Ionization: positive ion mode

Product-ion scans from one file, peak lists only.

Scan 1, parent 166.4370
70.066 55
72.081 26
77.039 24
84.082 42
84.960 57
86.097 76
103.055 62
120.082 100
129.103 18
137.047 11

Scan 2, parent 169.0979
77.039 24
79.055 7
84.960 57
91.055 8
93.071 6
103.055 62
120.082 100
121.085 6
137.047 11
166.087 16

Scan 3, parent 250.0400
77.039 24
79.055 7
84.082 42
84.960 57
89.060 7
91.055 8
103.055 62
120.082 100
137.047 11
166.087 16

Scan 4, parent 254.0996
70.066 55
72.081 26
77.039 24
84.082 42
84.960 57
86.097 76
103.055 62
120.082 100
129.103 18
166.087 16

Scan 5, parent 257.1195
77.039 24
79.055 7
86.097 76
91.055 8
103.055 62
110.072 11
120.082 100
129.103 18
137.047 10
166.087 16

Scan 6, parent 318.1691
77.039 24
79.055 7
93.071 6
102.056 5
103.055 62
104.058 4
120.082 100
121.085 6
137.047 11
166.087 16

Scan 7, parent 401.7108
77.039 24
79.055 7
84.960 57
91.055 8
93.071 6
103.055 62
120.082 100
121.085 6
137.047 11
166.087 16

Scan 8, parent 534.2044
77.039 24
79.055 7
84.045 50
84.960 57
91.055 8
103.055 62
120.082 100
121.085 6
137.047 11
166.087 16

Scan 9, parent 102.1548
57.071 6
84.960 100
89.060 11
97.970 10

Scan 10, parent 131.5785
70.066 23
72.082 4
84.082 100
102.128 3
110.072 11
129.103 6

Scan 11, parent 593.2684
77.039 24
84.082 42
84.960 57
89.060 7
91.055 8
103.055 62
120.082 100
129.103 18
137.047 10
166.087 16

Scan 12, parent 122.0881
60.046 4
77.039 24
79.055 6
84.960 64
91.055 8
93.071 6
103.055 59
104.057 4
120.081 100
